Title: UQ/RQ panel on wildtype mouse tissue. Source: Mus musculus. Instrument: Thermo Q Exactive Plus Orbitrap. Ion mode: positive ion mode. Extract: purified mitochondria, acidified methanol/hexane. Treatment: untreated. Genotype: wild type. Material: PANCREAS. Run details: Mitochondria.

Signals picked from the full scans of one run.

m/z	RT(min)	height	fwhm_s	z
961.695	6.41	2.3e4	8	1
810.545	6.42	2.8e4	3	-
877.724	6.43	6.6e4	7	1
642.508	6.43	3.1e4	29	-
851.720	6.43	2.2e4	9	-
935.691	6.43	2.2e4	9	1
893.696	6.44	6.4e4	10	1
851.709	6.44	3.3e4	12	1
753.521	6.44	2.5e4	4	-
746.567	6.44	2.4e4	104	-
846.759	6.45	6.9e4	12	1
867.673	6.45	2.8e4	13	-
825.696	6.46	2.9e4	8	-
879.589	6.46	2.3e4	9	-
820.738	6.47	4.7e4	7	1
661.505	6.47	2.3e4	50	-
665.592	6.47	2.2e4	10	-
601.462	6.47	2.1e4	15	-
669.433	6.48	2.9e4	8	-
810.708	6.48	2.8e4	22	-
799.678	6.48	2.4e4	8	-
742.625	6.49	4.0e4	14	1
679.478	6.49	2.7e4	4	-
804.564	6.49	2.6e4	14	-
753.517	6.49	2.5e4	10	-
836.585	6.49	2.3e4	62	-
794.735	6.50	2.5e4	8	1
841.672	6.50	2.1e4	8	1
789.628	6.53	3.0e4	185	-
879.603	6.54	2.2e4	5	-
626.576	6.56	5.2e4	20	1
642.603	6.56	4.4e4	20	-
692.615	6.56	3.9e4	24	1
924.809	6.60	2.3e4	7	-
608.602	6.61	3.6e4	10	-
750.529	6.61	2.5e4	34	-
636.587	6.62	6.2e4	14	1
732.557	6.63	3.1e4	190	-
704.517	6.63	2.5e4	46	-
748.549	6.63	2.5e4	31	-
751.527	6.63	2.2e4	71	-
611.579	6.64	7.7e4	25	-
654.607	6.64	7.3e4	36	1
804.556	6.68	2.3e4	7	-
929.722	6.71	2.3e4	5	-
667.619	6.73	4.5e4	4	-
608.617	6.74	5.1e4	16	-
753.513	6.74	2.6e4	22	-
679.484	6.75	3.6e4	191	-
609.607	6.76	3.0e4	20	-
601.468	6.76	2.1e4	23	-
806.569	6.78	3.2e4	38	-
750.526	6.78	2.8e4	104	-
835.584	6.79	2.7e4	17	-
879.627	6.81	5.7e4	15	-
624.599	6.81	4.6e4	40	-
774.435	6.83	2.3e4	15	-
642.497	6.86	2.7e4	5	-
926.818	6.88	2.3e4	12	-
637.605	6.90	2.5e4	9	-
963.720	6.92	2.3e4	8	-
923.753	6.93	4.9e4	5	-
774.445	6.93	3.0e4	20	-
748.549	6.93	2.8e4	80	-
631.544	6.93	2.5e4	4	-
964.712	6.93	2.4e4	10	1
937.706	6.93	2.2e4	8	-
937.697	6.94	2.7e4	6	-
880.785	6.95	4.3e4	4	1
611.591	6.96	6.4e4	8	-
817.458	6.97	5.3e4	62	-
631.640	6.97	4.4e4	9	-
876.806	6.97	4.3e4	10	-
618.632	6.97	2.9e4	46	-
863.615	6.97	2.2e4	39	-
661.510	6.98	2.3e4	6	-
614.481	6.99	3.1e4	14	-
874.267	6.99	2.5e4	9	1
843.687	7.00	5.5e4	8	1
853.168	7.00	3.6e4	10	-
854.170	7.00	3.3e4	9	-
855.171	7.00	2.9e4	9	1
650.638	7.00	2.4e4	6	-
690.525	7.00	2.3e4	45	-
835.567	7.00	2.3e4	7	-
737.553	7.01	3.4e4	55	-
911.683	7.01	3.0e4	10	1
838.239	7.01	2.7e4	8	-
827.712	7.02	6.4e4	7	1
636.599	7.02	5.0e4	22	1
648.632	7.04	3.7e4	39	-
793.590	7.04	2.2e4	14	-
682.635	7.05	7.1e4	39	-
665.627	7.05	3.5e4	39	-
753.520	7.05	2.6e4	16	-
604.615	7.05	2.5e4	32	-
704.517	7.05	2.5e4	83	-
893.696	7.05	2.3e4	34	-
689.529	7.05	2.3e4	41	-
792.566	7.08	2.7e4	19	-
